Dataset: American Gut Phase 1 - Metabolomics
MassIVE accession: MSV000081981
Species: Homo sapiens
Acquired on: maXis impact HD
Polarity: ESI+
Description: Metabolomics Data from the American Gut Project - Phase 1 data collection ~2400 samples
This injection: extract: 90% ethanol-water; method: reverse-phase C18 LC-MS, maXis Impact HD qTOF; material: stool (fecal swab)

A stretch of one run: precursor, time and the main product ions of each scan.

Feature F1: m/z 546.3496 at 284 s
162.1094	100
163.1133	96
543.2877	77
255.1478	68
81.0693	63
370.2115	58
526.2849	57
473.2346	54
450.2626	50
213.1740	49
544.2818	49
177.1192	48
231.0767	45
89.0593	44
112.8452	44
328.7174	44
183.1156	42
439.1908	42
357.1604	40
121.1004	38
254.1595	38
277.1270	38

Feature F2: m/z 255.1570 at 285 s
255.1586	100
179.1516	8
185.1325	7
179.1798	7
89.0618	7
199.0976	6
157.0173	5
201.1418	5
236.2283	5
83.0494	5
135.1117	4
187.0523	4
123.1200	4
253.0887	4
221.1553	3
113.0968	3
159.1152	3
211.9385	3

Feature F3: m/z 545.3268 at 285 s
162.1129	100
545.3281	94
542.2810	30
543.2952	19
543.2104	8
320.6959	8
341.1783	8
542.3839	8
163.1155	7
485.2879	7
244.9522	7
339.1686	7
483.2221	7
381.1926	6
497.2086	6
509.3344	6
190.0132	6
505.3113	6
515.8062	6
518.1022	6
179.1855	6
185.1577	6

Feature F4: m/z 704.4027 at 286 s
704.4040	100
310.1804	19
146.0604	18
337.1597	13
455.2274	8
702.4014	7
336.1502	7
202.1223	6
222.1849	6
633.4399	6
182.0823	6
311.1828	6
414.2302	6
299.1390	5
136.0759	5
355.1674	5
129.1019	5
583.2227	5
684.6883	5
427.3756	5
538.1516	5
477.0435	5

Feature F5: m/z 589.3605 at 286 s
589.3598	100
586.0421	25
225.1863	19
519.2942	17
478.2756	15
573.3638	15
251.0731	14
243.2025	14
81.0730	14
529.2843	13
234.1217	13
277.0945	13
288.1735	13
585.8417	12
587.3566	12
244.1602	12
162.0626	11
334.1976	11
227.1463	11
427.1880	11
541.8482	11
87.0361	11

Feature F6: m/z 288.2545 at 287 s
288.2550	100
242.2471	30
120.0654	11
270.2476	11
88.0738	7
116.0788	7
234.8246	7
170.0285	7
240.9856	6
153.0504	5
107.0479	5
203.1118	5
157.1020	5
227.1459	5
167.1451	5
175.0136	5
102.0508	4
137.0576	4
91.0530	3
113.0589	3
199.1336	3

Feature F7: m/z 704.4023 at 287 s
704.4031	100
146.0589	40
455.2321	35
336.1572	17
250.1864	14
428.2466	14
456.2303	13
427.2267	13
180.1013	12
310.1723	11
177.1122	10
136.0776	10
222.1826	10
299.1357	10
273.1170	10
368.1705	10
369.1550	10
227.1652	9
290.1532	9
296.2331	9
337.1916	9
183.0734	8

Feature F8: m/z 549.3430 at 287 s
180.1031	100
547.3494	49
257.1659	36
305.1900	36
134.0947	16
133.0914	12
549.3366	12
258.1701	11
225.0665	9
89.0645	8
299.0739	8
181.1077	8
424.2708	7
216.1327	7
179.1198	7
497.3544	7
213.1632	7
136.1142	6
162.1138	6
512.1556	6
222.0565	6
306.1877	6

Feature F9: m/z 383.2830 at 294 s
171.1385	100
172.1418	13
365.2549	9
366.2604	2

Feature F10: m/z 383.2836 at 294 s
171.1380	100
365.2545	11
172.1419	10
366.2556	3

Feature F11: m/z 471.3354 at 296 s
171.1381	100
453.3059	16
172.1422	11
454.3077	4
89.0586	4
133.0844	3
471.3347	3

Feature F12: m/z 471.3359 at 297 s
171.1381	100
453.3057	15
172.1415	11
454.3095	4
133.0858	3
471.3340	3
89.0596	3

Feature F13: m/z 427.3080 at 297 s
171.1384	100
172.1411	16
409.2802	15
410.2868	5
89.0588	3
427.3123	3
133.0850	2
177.1110	2

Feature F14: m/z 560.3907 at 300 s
171.1380	100
558.3851	35
541.3584	16
172.1418	12
133.0858	5
542.3629	5
89.0594	4
177.1125	2

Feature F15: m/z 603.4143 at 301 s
171.1381	100
603.4144	24
585.3848	22
172.1415	11
586.3879	6
133.0858	6
89.0594	5
177.1121	3
303.2190	2

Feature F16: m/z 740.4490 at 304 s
740.4502	100
595.3311	4
171.1383	3
172.1407	2
736.4963	2

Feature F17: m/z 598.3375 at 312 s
208.0599	100
162.0553	47
355.2608	31
209.0628	15
190.0518	14
356.2668	12
289.1454	8
241.1817	6
563.3143	5
171.1371	5
231.1266	5
299.1649	5
245.1506	4
159.1172	4
164.0596	4
197.1533	4
337.2797	4
165.0902	4
183.1252	4
203.0776	4
173.1309	4
562.3214	4

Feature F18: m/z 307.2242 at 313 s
307.2270	100
98.9835	69
305.1541	14
229.9049	9
117.0796	8
265.2159	8
291.1852	7
153.1262	7
267.1536	6
172.9531	6
79.0537	6
171.1193	6
268.1686	4
145.0197	4

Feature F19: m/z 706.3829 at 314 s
455.1932	100
146.0605	30
456.1964	28
310.1801	16
274.1172	12
293.1143	12
410.1682	10
224.2021	10
273.0867	9
282.1164	9
292.1282	9
310.1371	8
120.0796	6
119.0724	5
245.1298	5
393.1496	5
147.0616	4
397.2472	4
347.1392	4
290.1464	4
336.1562	4
311.1460	4

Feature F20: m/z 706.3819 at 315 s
455.1924	100
146.0598	48
456.1967	29
410.1762	19
293.1091	19
274.1192	15
245.1290	14
273.0834	13
393.1474	11
292.1292	11
392.1581	10
409.1885	10
310.1772	9
236.1028	9
118.0652	8
252.1911	8
405.1620	7
311.1391	7
133.0876	7
163.0845	7
336.1524	7
397.2470	7

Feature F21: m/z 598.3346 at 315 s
208.0610	100
162.0547	61
355.2636	38
190.0505	19
191.0556	8
253.2187	7
323.2546	7
595.2690	5
247.1660	5
580.3380	5
209.0623	5
305.2402	4
319.2503	4
596.3546	4
133.0852	4
144.0492	4
561.4131	4
255.1970	4
260.1765	4
163.0553	4
477.2491	4
543.4011	4

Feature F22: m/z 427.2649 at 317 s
285.2426	100
286.2438	19
216.0589	9
254.2467	9
427.2618	6
408.2488	6
365.2079	5
142.0248	5
97.0988	4
409.2538	3
307.1824	3
403.1656	3
162.1325	3
423.1735	3
148.9812	3
247.1726	3
425.2145	3
285.2928	2
375.2734	2
357.1491	2
374.1847	2
263.2386	2

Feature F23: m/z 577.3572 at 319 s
577.3577	100
575.3676	17
161.1286	13
98.9856	9
574.3645	8
499.2814	8
225.1685	7
313.2709	7
132.0831	7
117.0693	7
337.1875	7
355.2692	6
456.2449	6
187.1542	6
483.3420	6
172.1209	6
163.0769	6
266.9061	6
317.2112	6
562.3821	6
133.1035	6
199.1607	6

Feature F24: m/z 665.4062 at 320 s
665.4107	100
357.1478	31
662.4181	23
663.4191	21
186.1563	16
339.2851	9
408.2034	7
663.2847	7
89.0613	6
227.2023	6
185.1597	6
428.1774	6
335.1695	6
351.1902	5
354.2530	5
429.1874	5
265.2522	5
576.3428	5
279.2372	5
358.1590	5
508.2761	5
339.2480	4

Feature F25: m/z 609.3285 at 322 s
384.1562	100
146.0594	53
609.3227	45
203.0832	25
198.1869	20
226.1817	18
177.1147	18
371.2321	17
282.1133	17
265.0907	15
133.0899	15
385.1618	15
236.1042	14
323.2614	12
118.0668	11
120.0785	9
132.1003	9
327.1356	7
185.1538	7
345.2589	7
448.1666	7
175.1102	7

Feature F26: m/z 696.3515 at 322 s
474.2054	100
120.0808	93
146.0587	54
293.1307	51
679.3773	46
693.4056	31
309.1242	31
428.1800	30
194.1516	29
357.1473	26
475.2172	24
89.0574	22
222.1385	20
237.1408	18
514.2784	18
371.1670	17
233.1821	17
417.1847	16
503.2044	16
220.1182	15
323.2578	15
182.0800	15

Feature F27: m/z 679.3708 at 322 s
428.1822	100
146.0590	34
679.3754	30
247.1084	29
429.1851	21
677.4102	13
224.2025	12
283.1226	9
383.1595	9
252.1961	8
430.1895	5
118.0633	5
282.1147	4
498.2926	4
147.0639	4
263.1042	4
397.2569	3
236.1059	3
400.1883	3
89.0623	3
120.0808	3
219.1140	3

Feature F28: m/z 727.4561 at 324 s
415.2816	100
416.2840	23
433.2940	20
323.2587	10
725.3263	8
357.2789	8
724.3254	6
434.2918	6
358.2892	5
269.2131	4
456.3127	4
724.4210	4
359.2897	4
603.3194	4
167.0891	3
89.0609	3
693.4783	3
725.4529	3
664.3017	3
725.4030	3
157.1024	3
133.0819	2

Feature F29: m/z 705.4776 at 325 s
357.2786	100
358.2789	24
373.2736	11
355.2633	8
375.2868	7
243.2122	6
221.1526	5
195.1361	5
247.1697	5
339.2675	5
356.2680	5
133.1036	4
161.1329	4
275.2010	4
163.1491	4
201.1642	3
376.2916	3
215.1837	3
359.2821	3
229.1589	3
374.2767	3
337.2521	3

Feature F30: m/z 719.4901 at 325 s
357.2784	100
358.2805	19
171.1397	16
355.2629	16
375.2895	9
373.2716	8
339.2702	7
225.1623	6
135.1149	5
337.2533	5
410.3243	4
195.1389	4
645.3022	4
133.1002	3
275.1979	3
338.2571	3
263.2024	3
181.1203	3
677.4173	3
321.2570	3
170.1035	2
340.2742	2
